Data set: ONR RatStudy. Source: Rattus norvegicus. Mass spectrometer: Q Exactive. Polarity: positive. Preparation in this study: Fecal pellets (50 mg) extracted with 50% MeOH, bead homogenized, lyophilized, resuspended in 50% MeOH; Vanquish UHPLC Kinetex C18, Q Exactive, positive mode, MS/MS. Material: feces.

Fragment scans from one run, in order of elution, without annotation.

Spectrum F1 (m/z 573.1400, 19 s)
m/z:
85.029 98.975 149.012 158.997 170.997 173.012 177.008 182.997 185.013 191.022 194.997 201.007 203.022 213.007 219.018 221.032 231.018 239.044 249.028 275.043 284.057 291.039 293.054 309.049 311.065 320.067 335.065 365.084 366.085 373.073 409.067 446.111 447.116 455.108 527.129 528.132
norm. int.:
6 6 5 6 7 7 4 6 9 6 7 9 7 5 6 5 5 4 9 5 9 11 21 13 16 5 5 23 7 4 5 19 11 14 100 23

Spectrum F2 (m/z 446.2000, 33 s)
m/z:
73.047 91.057 99.044 120.081 121.084 166.086 167.056 167.090 359.028
norm. int.:
3 9 3 75 6 100 6 9 5

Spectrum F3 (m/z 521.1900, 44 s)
m/z:
91.058 299.061 300.065 521.185
norm. int.:
7 14 10 100

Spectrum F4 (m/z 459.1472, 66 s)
m/z:
84.080 86.096 142.165 164.037 185.882 220.894 459.147
norm. int.:
1 1 1 1 1 1 100

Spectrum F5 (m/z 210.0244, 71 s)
m/z:
56.965 71.049 84.960 97.991 105.034 111.091 116.966 139.982 145.017 149.060 150.111 163.028 164.031 168.997 181.039 186.012 186.044 186.965 187.008 188.009 192.102 194.081 210.024
norm. int.:
6 23 5 3 13 4 11 9 15 8 7 56 4 8 12 7 4 4 100 12 4 3 70

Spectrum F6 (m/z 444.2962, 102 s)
m/z:
72.081 91.057 143.117 267.175 273.186 281.189 291.173 309.184 327.195 328.198 345.206 359.029 363.217 364.220 381.227 382.231
norm. int.:
4 4 3 3 3 4 3 10 20 4 11 5 16 6 100 26

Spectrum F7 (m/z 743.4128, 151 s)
m/z:
148.074 361.172 362.177 405.225 406.228
norm. int.:
9 68 14 100 23

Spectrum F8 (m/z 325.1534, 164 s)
m/z:
81.070 93.070 107.049 110.071 146.058 156.077 160.076 161.079 177.102 202.084 203.087 261.042 280.238 289.178 307.186
norm. int.:
4 3 9 16 10 9 100 11 6 44 5 6 5 4 3

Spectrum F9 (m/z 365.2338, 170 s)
m/z:
55.055 70.065 79.055 81.070 83.086 85.065 93.070 95.086 105.070 107.086 109.101 111.081 119.085 121.065 121.101 126.091 131.086 133.101 135.081 135.117 139.076 143.086 145.101 147.117 149.133 159.117 167.107 191.107 283.169 301.180 311.200 329.211 347.184 347.220 348.220 365.236
norm. int.:
48 57 23 44 56 37 53 59 25 58 44 26 36 36 79 63 28 50 24 37 30 25 39 30 25 23 24 26 26 24 48 42 36 36 25 100

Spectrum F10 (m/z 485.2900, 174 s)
m/z:
81.070 86.097 93.070 95.086 105.070 107.085 109.101 110.072 115.075 119.085 121.101 123.081 125.096 133.101 135.117 141.091 145.101 147.117 156.077 157.101 159.117 173.133 180.102 185.133 195.138 251.180 269.189 279.211 281.226 297.222 299.236 377.284 395.297 413.307 414.308 485.288
norm. int.:
8 6 6 9 5 10 8 6 5 5 6 7 6 7 5 7 5 5 5 5 7 5 8 5 5 8 5 5 9 5 5 9 10 10 5 100

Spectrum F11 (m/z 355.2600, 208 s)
m/z:
67.055 81.070 91.054 93.070 95.086 99.044 101.060 105.070 107.086 109.101 119.086 121.101 131.086 133.101 135.117 145.101 147.117 149.096 149.133 157.101 159.117 161.133 167.107 171.117 173.133 175.148 181.123 185.133 187.148 199.148 213.164 227.180 254.203 255.211 273.184 355.264
norm. int.:
10 37 9 22 19 9 9 20 39 13 19 21 17 24 16 29 24 12 8 9 57 24 35 9 18 9 8 11 10 14 18 8 8 12 8 100

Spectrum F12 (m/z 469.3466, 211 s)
m/z:
67.055 81.070 85.065 93.070 95.086 105.070 107.086 109.101 119.086 121.101 123.081 123.117 125.096 131.086 133.101 135.117 137.096 145.102 147.117 157.101 159.117 161.133 171.116 173.133 185.133 187.148 197.133 199.148 213.164 253.196 323.237 341.248 359.259 379.300 397.311 415.325
norm. int.:
32 87 34 46 83 43 84 100 52 62 34 39 56 38 61 47 35 65 61 56 61 39 39 49 44 37 33 64 34 38 92 91 55 38 62 37

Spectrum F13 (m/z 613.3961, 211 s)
m/z:
122.096 126.091 164.107 180.102 181.109 182.118 183.121 247.180 248.184 289.191 307.201 308.204
norm. int.:
19 5 11 8 4 100 9 19 3 4 64 11

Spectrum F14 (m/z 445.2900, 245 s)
m/z:
55.055 69.070 81.070 93.070 95.086 97.101 105.070 107.086 109.101 119.086 121.101 123.117 131.086 133.101 135.117 145.101 147.117 149.133 157.101 159.117 161.096 161.133 171.116 173.096 173.132 177.164 199.148 201.128 255.211 283.170 381.279 399.288 409.272 410.274 427.286 427.327
norm. int.:
32 62 88 64 99 42 44 95 97 100 73 43 33 50 50 64 63 69 35 70 31 40 36 34 53 36 29 29 42 31 29 29 77 30 76 60

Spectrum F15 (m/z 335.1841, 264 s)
m/z:
57.070 69.070 81.070 83.086 93.070 95.086 103.039 107.086 109.101 121.101 123.117 133.101 135.117 147.117 149.132 151.039 151.076 152.080 159.117 161.133 173.133 179.070 191.106 192.110 193.122 255.211 271.205 273.221 281.227 289.215 299.237 301.215 316.199 317.248 319.226 335.183
norm. int.:
5 5 9 5 7 11 9 11 11 5 5 6 7 8 7 9 5 6 6 5 5 7 7 8 4 6 7 11 5 9 10 6 5 9 8 100

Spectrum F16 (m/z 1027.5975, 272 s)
m/z:
180.102 202.084 224.061 315.166 331.132 332.136 349.144 350.147 367.154 368.157 372.160 385.143 456.217 510.228 511.235 635.312 636.312
norm. int.:
4 5 9 6 12 3 100 19 30 6 3 8 9 14 4 16 6

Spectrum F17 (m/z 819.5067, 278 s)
m/z:
427.238 429.231 430.237 447.242 448.245
norm. int.:
9 30 5 100 28

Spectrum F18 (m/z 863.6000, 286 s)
m/z:
413.266 414.270 435.247 471.305 472.310 473.324 474.330
norm. int.:
100 23 4 6 7 13 3

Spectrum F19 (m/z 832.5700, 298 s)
m/z:
62.060 155.010 268.263 299.257 300.261 379.224 422.267 423.270 440.277 441.281
norm. int.:
24 5 6 100 18 5 21 5 31 8

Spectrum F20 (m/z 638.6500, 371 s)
m/z:
309.325 310.309 311.313 327.336 351.663 382.829 525.511 593.598
norm. int.:
40 100 24 24 4 4 4 18

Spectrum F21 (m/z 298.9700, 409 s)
m/z:
64.978 87.977 89.060 90.977 104.008 133.086 162.998 184.889 190.020 230.985 283.176
norm. int.:
5 18 14 50 10 9 100 19 11 9 4

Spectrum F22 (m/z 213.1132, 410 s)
m/z:
87.977 88.076 89.060 111.092 130.061 133.086 155.828 168.076 172.086 172.980 173.069 193.881 195.124 213.114
norm. int.:
1 2 2 1 2 1 1 1 1 1 1 1 1 100

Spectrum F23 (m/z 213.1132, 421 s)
m/z:
60.045 64.978 88.076 112.076 129.048 130.061 135.880 136.881 145.044 172.071 197.109 213.114
norm. int.:
1 1 2 1 2 1 1 1 1 1 1 100

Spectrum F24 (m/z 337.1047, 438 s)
m/z:
56.046 62.982 64.978 90.977 132.988 158.964 171.955 184.889 226.952 337.104
norm. int.:
3 3 25 100 6 52 4 16 28 36

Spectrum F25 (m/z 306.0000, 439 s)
m/z:
64.978 90.977 101.071 170.030
norm. int.:
12 28 5 100

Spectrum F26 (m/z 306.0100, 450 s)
m/z:
62.982 64.978 90.977 101.071 170.030 170.964 171.034
norm. int.:
3 9 19 4 100 3 4

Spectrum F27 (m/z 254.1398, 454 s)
m/z:
52.000 60.045 64.978 71.046 118.972 172.087 184.889 184.981 185.889 194.054 195.013 213.063 254.140
norm. int.:
2 2 7 2 11 8 23 2 6 3 7 2 100

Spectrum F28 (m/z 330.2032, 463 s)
m/z:
83.061 124.087 125.071 125.091 148.087 165.114 166.098 166.119 182.889 204.873 207.124 208.127 226.877 230.140 244.889 264.873 266.873 272.150 284.883
norm. int.:
8 78 5 5 15 64 19 4 3 6 100 10 12 6 10 4 25 3 14
